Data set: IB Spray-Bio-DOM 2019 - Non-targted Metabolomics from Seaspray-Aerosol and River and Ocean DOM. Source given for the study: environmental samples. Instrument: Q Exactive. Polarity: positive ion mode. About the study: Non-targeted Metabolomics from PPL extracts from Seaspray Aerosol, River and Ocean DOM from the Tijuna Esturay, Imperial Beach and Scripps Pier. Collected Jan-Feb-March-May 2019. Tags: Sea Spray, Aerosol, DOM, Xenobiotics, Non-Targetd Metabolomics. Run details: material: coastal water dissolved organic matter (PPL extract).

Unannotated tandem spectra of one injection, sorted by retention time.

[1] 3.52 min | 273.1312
m/z: 109.0649 123.0806 125.0601 149.0967 163.0756 167.0712 177.0914 181.0864 191.1073 195.1013 205.1266 209.0811 227.0901 237.1118 245.0971 245.1315 255.1136 273.1316
Abundance: 0.01 0.01 0.02 0.01 0.01 0.02 0.01 0.01 0.01 0.01 0.02 0.02 0.01 0.01 0.02 0.01 0.02 1.00

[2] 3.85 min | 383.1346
m/z: 215.1068 227.1069 229.1224 231.1022 245.1173 259.0968 273.1129 291.1241 301.1080 301.1437 319.1192 329.1029 337.1312 347.1140 347.1519 365.1275 365.1672 366.1623
Abundance: 0.37 0.36 0.41 0.52 0.38 0.45 0.59 0.39 0.69 0.42 0.93 0.40 0.51 0.69 0.51 1.00 0.43 0.38

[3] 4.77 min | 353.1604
m/z: 145.1015 201.1280 215.1071 229.1226 243.1018 243.1384 247.1332 261.1129 271.1334 275.1288 289.1088 289.1442 307.1183 307.1553 317.1394 335.1132 335.1512 353.1624
Abundance: 0.40 0.40 0.49 0.53 0.45 0.64 0.45 0.45 0.70 0.51 0.46 1.00 0.44 0.45 0.94 0.43 0.91 0.87

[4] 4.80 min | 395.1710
m/z: 109.0651 199.1121 211.1124 243.1020 243.1389 253.1238 257.1172 271.1335 285.1495 313.1443 331.1192 331.1555 341.1391 359.1500 363.1549 377.1252 377.1659 395.1740
Abundance: 0.43 0.40 0.39 0.39 0.43 0.42 0.41 0.45 0.54 0.76 0.49 0.88 0.42 0.96 0.68 0.41 1.00 0.74

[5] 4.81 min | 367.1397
m/z: 171.1169 199.1120 215.1074 229.1227 243.1016 243.1386 257.1179 275.1286 285.1130 285.1490 303.1237 303.1600 321.1343 331.1183 331.1554 349.1299 349.1672 367.1424
Abundance: 0.40 0.41 0.45 0.59 0.44 0.45 0.51 0.54 0.62 0.58 0.99 0.60 0.65 0.68 0.68 1.00 0.71 0.85

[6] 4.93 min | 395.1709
m/z: 109.0651 135.0806 215.1072 225.1280 257.1170 267.1382 271.1338 285.1494 313.1440 317.1399 331.1198 331.1553 341.1395 349.1667 359.1505 363.1553 377.1622 395.1735
Abundance: 0.40 0.37 0.43 0.41 0.38 0.40 0.51 0.52 0.72 0.42 0.48 0.74 0.52 0.40 0.84 0.36 1.00 0.93

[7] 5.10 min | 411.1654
m/z: 95.0493 109.0651 119.0858 135.0807 173.0962 241.1235 269.1182 283.1335 287.1288 301.1440 315.1237 329.1390 333.1349 347.1495 357.1333 365.1607 375.1448 393.1533
Abundance: 0.45 0.57 0.48 0.47 0.45 0.54 0.45 0.56 0.57 0.71 0.48 0.94 0.48 0.96 0.46 0.51 0.92 1.00

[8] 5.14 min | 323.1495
m/z: 161.0965 171.1170 175.1122 189.0912 199.1119 203.1067 213.1276 217.1226 231.1381 243.1146 245.1171 259.1337 261.1248 277.1446 287.1287 287.1647 305.1404 323.1533
Abundance: 0.39 0.45 0.37 0.38 0.43 0.49 0.43 0.65 0.57 0.87 0.47 0.85 0.86 0.61 0.59 0.47 0.89 1.00

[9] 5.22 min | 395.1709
m/z: 95.0493 109.0651 157.1017 173.0963 215.1075 229.1226 243.1387 267.1390 271.1337 285.1492 313.1439 317.1397 331.1551 341.1393 349.1662 359.1502 377.1615 395.1731
Abundance: 0.36 0.41 0.34 0.38 0.35 0.35 0.43 0.37 0.49 0.57 0.74 0.41 0.82 0.41 0.37 0.77 1.00 0.74

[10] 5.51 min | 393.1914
m/z: 109.0650 135.0806 149.0237 150.0270 157.1015 241.1228 283.1335 301.1443 311.1284 311.1649 329.1396 329.1758 347.1502 357.1331 357.1712 375.1446 375.1839 393.1954
Abundance: 0.42 0.39 0.69 0.63 0.39 0.48 0.55 0.50 0.47 0.52 0.81 0.60 0.55 0.47 0.62 1.00 0.76 0.85

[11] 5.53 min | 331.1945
m/z: 81.0702 93.0702 95.0858 105.0700 107.0857 109.0650 109.1014 119.0859 121.0649 121.1015 131.0858 135.0807 145.1014 163.0753 187.1483 267.1405 285.1503 313.1458
Abundance: 0.94 1.00 0.88 0.56 0.86 0.56 0.62 0.73 0.60 0.60 0.51 0.85 0.69 0.53 0.50 0.54 0.85 0.80

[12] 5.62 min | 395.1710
m/z: 107.0857 109.0651 123.0807 151.0756 229.1226 243.1386 271.1337 285.1492 299.1288 303.1599 313.1441 317.1392 331.1548 341.1391 349.1656 359.1499 377.1584 395.1662
Abundance: 0.37 0.39 0.37 0.61 0.39 0.43 0.49 0.61 0.35 0.44 0.77 0.45 0.88 0.38 0.52 0.87 0.91 1.00

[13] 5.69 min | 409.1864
m/z: 95.0492 107.0858 109.0651 123.0808 145.1014 157.1015 173.0963 285.1493 299.1648 327.1597 331.1550 345.1706 355.1552 363.1851 373.1652 391.1377 391.1776 409.1826
Abundance: 0.54 0.50 0.51 0.48 0.55 0.52 0.51 0.49 0.58 0.77 0.49 0.96 0.48 0.58 0.95 0.48 1.00 0.84

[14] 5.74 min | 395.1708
m/z: 109.0651 119.0857 135.0807 201.1124 203.1070 229.1227 243.1386 267.1386 271.1336 285.1493 299.1284 313.1442 317.1393 331.1548 349.1662 359.1495 359.1875 377.1583
Abundance: 0.40 0.40 0.39 0.63 0.40 0.42 0.39 0.43 0.49 0.62 0.43 0.74 0.43 0.95 0.54 0.89 0.42 1.00

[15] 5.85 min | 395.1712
m/z: 93.0700 109.0650 119.0858 135.0806 173.0964 229.1227 243.1387 271.1335 285.1491 299.1285 303.1595 313.1442 331.1549 341.1389 349.1656 359.1495 359.1871 377.1581
Abundance: 0.38 0.36 0.39 0.38 0.43 0.39 0.42 0.50 0.57 0.36 0.39 0.69 0.93 0.37 0.51 0.80 0.39 1.00

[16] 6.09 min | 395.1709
m/z: 119.0857 173.0964 181.0417 182.0459 235.0829 243.1386 250.1074 271.1335 285.1490 303.1602 313.1440 317.1393 331.1549 349.1655 359.1491 359.1868 377.0124 377.1599
Abundance: 0.44 0.45 0.54 0.58 0.59 0.47 0.63 0.50 0.64 0.44 0.66 0.42 0.82 0.50 0.73 0.42 0.45 1.00

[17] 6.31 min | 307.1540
m/z: 119.0858 145.1014 151.0757 159.1170 173.0963 177.0902 187.1120 201.1278 215.1434 229.1228 243.1383 247.1326 261.1488 271.1331 271.1702 289.1437 289.1810 307.1526
Abundance: 0.07 0.07 0.06 0.07 0.06 0.07 0.07 0.07 0.06 0.07 0.11 0.07 0.11 0.07 0.07 0.15 0.12 1.00

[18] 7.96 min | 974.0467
m/z: 86.0967 104.1072 125.0001 184.0737
Abundance: 0.19 0.18 0.09 1.00

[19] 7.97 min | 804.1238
m/z: 86.0967 104.1072 125.0000 184.0737
Abundance: 0.17 0.14 0.09 1.00

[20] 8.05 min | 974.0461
m/z: 86.0966 104.1071 125.0000 184.0736
Abundance: 0.21 0.22 0.12 1.00

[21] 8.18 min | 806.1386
m/z: 86.0966 104.1071 125.0000 184.0736
Abundance: 0.17 0.26 0.07 1.00

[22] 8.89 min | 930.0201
m/z: 86.0966 104.1071 124.9999 184.0736
Abundance: 0.16 0.10 0.09 1.00

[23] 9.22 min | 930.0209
m/z: 86.0966 104.1071 125.0000 184.0736
Abundance: 0.18 0.23 0.10 1.00

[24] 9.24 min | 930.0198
m/z: 86.0966 104.1071 124.9999 184.0736
Abundance: 0.20 0.25 0.10 1.00

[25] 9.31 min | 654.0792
m/z: 79.0545 81.0702 88.0759 91.0543 105.0701 117.0699 119.0857 129.0700 131.0857 143.0857 145.1015 157.1012 159.1173 169.1013 171.1171 199.1120 211.1487 288.2538
Abundance: 0.68 0.64 0.53 0.64 0.89 0.69 0.56 0.82 0.78 0.74 0.73 0.81 0.56 0.78 1.00 0.75 0.66 0.66

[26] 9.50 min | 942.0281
m/z: 79.0545 93.0700 107.0492 109.0649 117.0700 119.0856 131.0856 157.1012 169.1013 171.1167 199.1122 209.1327 251.1445 253.1591 269.1535 361.2011 362.2094 744.9394
Abundance: 0.80 0.65 0.74 0.89 0.65 0.66 1.00 0.77 0.64 0.96 0.85 0.70 0.75 0.66 0.84 0.83 0.78 0.66

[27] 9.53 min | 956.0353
m/z: 86.0967 104.1072 125.0000 184.0737
Abundance: 0.19 0.27 0.11 1.00

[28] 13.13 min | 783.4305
m/z: 100.0188 157.1199 182.9719 223.8788 285.2413 286.2490 311.2584 326.2009 491.1607 522.4609 522.9697 555.2226 783.4332
Abundance: 0.05 0.07 0.06 0.06 0.12 0.08 0.08 0.06 0.07 0.11 0.06 0.40 1.00

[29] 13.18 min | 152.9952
m/z: 79.9968 88.0045 88.9526 89.0022 97.0098 98.0075 100.0145 101.0113 111.0204 111.9686 112.0181 115.9642 117.9597 118.9677 129.9792 135.9704 140.9757 152.9951
Abundance: 0.06 0.14 0.16 1.00 0.05 0.42 0.21 0.10 0.06 0.74 0.63 0.05 0.28 0.05 0.34 0.17 0.11 0.10

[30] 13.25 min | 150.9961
m/z: 77.9990 87.0042 96.0095 99.0138 110.0202 113.9639 131.9744
Abundance: 0.22 1.00 0.04 0.03 0.28 0.55 0.29
